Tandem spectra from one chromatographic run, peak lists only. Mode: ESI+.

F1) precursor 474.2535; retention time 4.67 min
[120.927,8] [194.975,14] [251.029,4] [307.093,9] [311.241,33] [312.246,10] [351.234,4] [363.162,5] [413.199,7] [431.208,100] [432.212,25] [474.251,6]

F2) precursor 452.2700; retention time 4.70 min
[70.013,5] [83.038,5] [95.038,3] [104.947,6] [109.056,4] [135.086,3] [137.097,3] [149.098,5] [172.988,4] [226.126,3] [280.245,12] [311.244,100] [312.246,31] [319.173,4] [391.205,4]

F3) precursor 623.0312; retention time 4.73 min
[331.943,10] [351.946,6] [353.943,4] [393.960,13] [395.954,5] [413.966,11] [415.965,11] [455.982,15] [457.977,5] [475.987,17] [477.984,34] [540.002,90] [541.009,10] [558.013,31] [623.032,100]

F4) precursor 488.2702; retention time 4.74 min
[120.926,5] [137.059,6] [182.926,5] [194.976,10] [213.023,5] [311.243,39] [312.244,8] [337.106,6] [351.236,9] [363.165,9] [413.200,15] [414.199,10] [431.210,100] [432.215,18] [433.213,7] [488.277,8]

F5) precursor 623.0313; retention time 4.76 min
[289.925,5] [331.939,8] [351.947,7] [353.941,4] [373.952,5] [393.959,16] [395.958,4] [413.967,13] [415.965,14] [455.981,18] [457.977,5] [475.988,19] [477.983,36] [478.980,4] [540.003,93] [541.005,11] [558.016,28] [559.017,4] [623.033,100]

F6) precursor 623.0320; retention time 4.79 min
[289.926,4] [291.921,4] [329.942,4] [331.940,9] [351.946,7] [353.945,4] [393.959,17] [413.967,10] [415.964,11] [455.982,15] [457.974,5] [475.988,18] [477.984,32] [478.983,5] [540.003,79] [541.004,11] [558.015,31] [623.032,100]

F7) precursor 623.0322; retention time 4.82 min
[290.910,5] [291.922,5] [331.939,13] [333.932,4] [351.947,5] [353.941,6] [393.961,17] [395.954,5] [413.968,14] [415.962,10] [455.980,15] [457.977,6] [475.987,19] [477.983,33] [478.991,4] [540.003,99] [541.006,10] [558.013,31] [559.015,5] [623.032,100]

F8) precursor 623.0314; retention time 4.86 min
[289.924,5] [331.939,9] [351.948,8] [353.942,4] [393.960,20] [413.965,14] [415.964,13] [455.980,16] [457.975,6] [475.987,25] [477.983,33] [540.003,96] [541.009,10] [558.014,32] [623.032,100]

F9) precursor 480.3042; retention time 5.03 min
[98.940,3] [109.059,4] [154.976,5] [308.277,17] [309.279,4] [339.276,100] [340.278,21] [341.283,7]

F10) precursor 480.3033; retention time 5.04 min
[69.016,3] [95.040,6] [98.939,6] [154.976,5] [172.989,4] [216.039,4] [265.234,5] [308.279,19] [309.281,5] [339.276,100] [340.281,30]

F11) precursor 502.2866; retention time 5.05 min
[104.949,3] [120.926,7] [175.000,3] [176.961,3] [194.977,9] [339.275,36] [340.280,13] [361.259,4] [379.274,6] [441.228,13] [442.230,6] [459.241,100] [460.243,27] [461.256,4] [462.245,5] [473.289,6] [502.289,8]

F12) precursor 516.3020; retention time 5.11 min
[104.948,8] [120.925,7] [123.076,4] [148.899,4] [186.965,14] [194.975,11] [317.182,4] [339.276,39] [340.277,9] [342.329,4] [361.256,7] [379.274,10] [441.228,18] [459.243,100] [460.247,35]

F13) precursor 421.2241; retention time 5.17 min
[104.947,6] [141.052,7] [146.946,49] [147.951,3] [175.003,4] [179.038,4] [186.973,3] [203.018,8] [204.019,3] [221.030,36] [321.127,79] [322.133,12] [337.087,3] [419.184,4] [419.223,3] [421.224,100]

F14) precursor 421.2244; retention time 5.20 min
[104.948,10] [120.924,3] [141.054,4] [146.945,51] [174.991,3] [175.010,3] [176.037,3] [186.967,4] [203.015,7] [221.030,42] [222.035,5] [321.129,66] [322.132,7] [337.090,4] [419.179,6] [419.228,4] [421.226,100]

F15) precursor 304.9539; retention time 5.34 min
[91.007,74] [92.012,10] [104.947,7] [212.211,100] [213.211,13]

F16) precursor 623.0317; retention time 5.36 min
[289.924,6] [291.923,4] [331.940,9] [351.949,6] [352.929,4] [353.941,7] [393.959,19] [413.966,14] [415.965,9] [455.979,14] [457.974,4] [475.988,25] [477.983,34] [478.980,4] [495.998,4] [540.002,87] [541.004,9] [558.014,33] [623.031,100]

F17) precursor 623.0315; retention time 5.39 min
[289.926,8] [331.939,9] [351.948,7] [373.953,5] [393.962,19] [413.966,13] [415.962,16] [455.978,21] [457.976,8] [475.987,21] [477.982,38] [540.002,100] [541.005,12] [558.014,36] [559.015,6] [623.032,100]

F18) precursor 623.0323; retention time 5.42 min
[289.922,4] [331.940,9] [351.947,8] [353.945,4] [393.962,15] [413.971,10] [415.961,11] [455.981,8] [457.977,4] [475.986,11] [477.984,27] [478.985,4] [540.003,80] [541.004,9] [558.016,30] [623.031,100]

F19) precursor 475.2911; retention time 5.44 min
[161.097,4] [162.018,5] [184.858,3] [251.025,100] [252.027,12] [307.093,98] [308.099,10] [309.099,4] [325.108,4] [363.159,89] [364.163,17] [419.222,5] [420.229,6] [473.333,7] [475.286,4]

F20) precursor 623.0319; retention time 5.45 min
[287.929,6] [289.924,6] [291.919,5] [311.928,4] [331.940,7] [351.948,6] [353.941,5] [373.952,5] [393.959,18] [413.967,11] [415.965,11] [455.980,15] [457.976,4] [475.985,21] [477.984,36] [540.004,96] [541.005,8] [558.016,35] [559.017,4] [623.032,100]

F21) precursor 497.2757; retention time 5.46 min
[104.948,6] [175.007,4] [186.966,10] [197.054,4] [223.070,4] [385.139,4] [441.209,19] [442.211,8] [497.276,100]

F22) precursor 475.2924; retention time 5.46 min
[147.076,3] [162.020,5] [251.024,62] [252.028,11] [307.094,97] [308.097,21] [309.099,4] [363.160,100] [364.165,15] [419.232,4] [420.226,4] [473.341,25]

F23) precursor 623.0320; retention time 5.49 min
[287.929,4] [289.926,4] [309.936,4] [331.941,10] [351.946,5] [353.942,6] [393.958,17] [413.968,13] [415.962,10] [416.953,4] [455.981,13] [457.975,6] [475.986,20] [477.983,34] [540.003,84] [541.008,10] [558.013,34] [623.033,100]

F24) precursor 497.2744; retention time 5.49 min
[104.949,11] [337.094,5] [441.209,44] [442.217,10] [497.274,100]

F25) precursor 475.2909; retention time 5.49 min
[147.078,3] [251.026,74] [252.030,13] [307.093,100] [308.097,25] [325.107,3] [363.161,66] [364.159,16] [419.224,6] [420.234,3] [473.338,29]

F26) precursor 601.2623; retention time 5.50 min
[519.258,100] [520.262,34] [521.264,4]

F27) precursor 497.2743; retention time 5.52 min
[104.950,4] [186.965,3] [191.045,1] [385.125,2] [441.210,17] [442.214,9] [497.275,100]

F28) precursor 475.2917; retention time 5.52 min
[147.082,3] [251.025,77] [252.028,14] [307.093,100] [308.096,20] [363.160,71] [364.165,17] [419.227,7] [473.341,13]

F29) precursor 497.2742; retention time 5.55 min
[104.950,1] [186.968,2] [235.027,1] [309.102,1] [365.169,1] [385.148,2] [420.229,1] [441.211,27] [442.213,7] [443.210,1] [459.219,1] [497.274,100]

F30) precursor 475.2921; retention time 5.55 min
[251.025,85] [252.029,9] [307.093,100] [308.096,19] [363.160,88] [364.164,21] [419.225,7] [473.340,10]

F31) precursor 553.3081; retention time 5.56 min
[228.961,3] [251.025,16] [252.030,5] [307.092,44] [308.097,8] [363.161,100] [364.163,27] [365.167,3] [419.226,31] [420.230,5] [475.292,6]

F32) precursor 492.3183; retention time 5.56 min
[104.951,5] [186.965,6] [251.024,27] [307.093,65] [308.097,16] [325.104,4] [363.159,100] [364.168,24] [365.164,3] [381.176,3] [419.230,19] [420.232,4] [441.208,15]

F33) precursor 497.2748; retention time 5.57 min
[104.948,2] [105.950,2] [107.926,1] [176.035,1] [186.966,3] [267.077,2] [307.094,2] [385.135,4] [441.209,24] [442.210,12] [497.274,100]

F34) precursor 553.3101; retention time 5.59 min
[89.014,3] [128.912,4] [146.945,4] [162.019,3] [184.858,3] [186.969,3] [222.944,12] [251.026,13] [304.953,5] [307.092,54] [308.098,10] [347.249,3] [363.160,100] [364.162,37] [419.227,36] [420.230,13] [475.294,6] [497.270,4] [550.620,5] [551.618,3]

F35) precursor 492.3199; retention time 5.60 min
[104.948,14] [175.000,6] [186.964,7] [244.930,6] [251.027,58] [307.091,73] [308.093,16] [363.160,100] [364.166,21] [419.226,16] [420.224,11] [441.213,14]

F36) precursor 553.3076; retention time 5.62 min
[104.947,6] [128.915,6] [186.965,8] [222.946,5] [228.967,5] [237.085,6] [251.030,14] [252.030,10] [304.951,14] [307.094,42] [308.099,11] [325.105,5] [326.194,5] [363.161,100] [364.161,18] [365.167,11] [419.229,25] [550.617,8] [551.630,6]

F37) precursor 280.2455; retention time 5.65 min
[95.041,100] [98.930,82] [109.061,76] [133.063,40] [179.055,39] [191.057,87] [205.073,45] [218.079,45]

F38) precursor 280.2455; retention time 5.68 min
[105.025,54] [123.080,37] [128.914,100] [191.054,72] [205.075,52]

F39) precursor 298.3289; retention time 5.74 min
[156.140,1] [158.157,11] [159.159,2] [184.177,2] [186.192,12] [187.195,2] [188.196,1] [238.011,1] [298.330,100]

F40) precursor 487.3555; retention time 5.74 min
[104.947,9] [107.926,5] [146.962,5] [172.946,4] [175.000,10] [176.034,7] [186.963,5] [363.162,9] [485.108,13] [487.355,100]

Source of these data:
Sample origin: Xenorhabdus hominickii
MS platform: impact HD
Preparation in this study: Culture extracts by C18 SPE, resuspended in 80% methanol with amitriptyline standard; UltiMate 3000 UPLC, Kinetex C18 column (50x2.1 mm), Maxis Q-TOF, ESI positive, 5-100% acetonitrile gradient.
Strain: DSM 17903
Setting: growth temperature 30 C
Medium: DSMZ medium 830
Extract: methanol
Data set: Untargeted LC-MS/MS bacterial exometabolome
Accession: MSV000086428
